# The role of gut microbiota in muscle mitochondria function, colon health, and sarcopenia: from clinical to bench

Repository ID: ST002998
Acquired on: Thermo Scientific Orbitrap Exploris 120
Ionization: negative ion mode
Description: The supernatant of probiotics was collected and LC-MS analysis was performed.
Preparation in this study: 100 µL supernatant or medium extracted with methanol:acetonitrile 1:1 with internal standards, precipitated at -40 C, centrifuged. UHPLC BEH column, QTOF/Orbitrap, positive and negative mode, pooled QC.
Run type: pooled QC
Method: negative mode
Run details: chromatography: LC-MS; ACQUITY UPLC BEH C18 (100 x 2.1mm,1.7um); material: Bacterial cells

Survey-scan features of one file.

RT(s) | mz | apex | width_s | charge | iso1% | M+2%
77 | 889.5 | 1.3e5 | 5 | - | - | -
77 | 378.1 | 4.8e5 | 3 | - | - | -
77 | 78.9 | 2.0e5 | 7 | - | - | -
78 | 172.0 | 2.4e6 | 5 | - | - | -
78 | 187.0 | 1.4e6 | 5 | - | - | -
78 | 487.1 | 1.0e6 | 4 | 1 | 26 | -
78 | 259.0 | 4.1e5 | 6 | - | - | -
79 | 212.0 | 1.1e6 | 10 | - | - | -
79 | 482.1 | 3.3e5 | 5 | - | - | -
79 | 973.5 | 3.1e5 | 9 | - | - | -
79 | 276.1 | 2.5e6 | 8 | - | - | -
79 | 306.1 | 1.4e6 | 7 | - | - | -
79 | 480.2 | 4.7e5 | 3 | - | - | -
79 | 110.0 | 3.7e5 | 6 | - | - | -
79 | 70.2 | 1.9e5 | 6 | - | - | -
79 | 975.5 | 1.6e5 | 6 | - | - | -
80 | 405.1 | 4.4e5 | 7 | - | - | -
80 | 797.4 | 2.4e5 | 8 | - | - | -
82 | 287.1 | 5.3e5 | 15 | - | - | -
82 | 974.5 | 1.8e5 | 8 | - | - | -
83 | 292.1 | 4.7e5 | 5 | - | - | -
83 | 333.1 | 3.9e5 | 7 | - | - | -
83 | 71.0 | 2.8e5 | 5 | - | - | -
83 | 331.1 | 2.4e5 | 4 | - | - | -
83 | 141.0 | 2.1e5 | 2 | - | - | -
83 | 201.0 | 1.0e6 | 10 | - | - | -
83 | 220.0 | 1.0e6 | 5 | - | - | -
83 | 222.1 | 4.0e5 | 5 | - | - | -
83 | 413.1 | 1.9e5 | 3 | - | - | -
83 | 119.0 | 1.3e5 | 3 | - | - | -
84 | 329.1 | 1.4e6 | 5 | - | - | -
84 | 259.1 | 8.8e5 | 5 | - | - | -
84 | 411.1 | 4.5e5 | 5 | - | - | -
84 | 251.1 | 3.0e5 | 4 | - | - | -
84 | 369.1 | 1.5e5 | 3 | - | - | -
85 | 261.0 | 2.8e5 | 4 | - | - | -
85 | 148.0 | 1.1e6 | 5 | - | - | -
85 | 183.0 | 8.3e5 | 9 | - | - | -
85 | 198.1 | 7.3e5 | 9 | - | - | -
85 | 196.0 | 5.4e5 | 3 | - | - | -
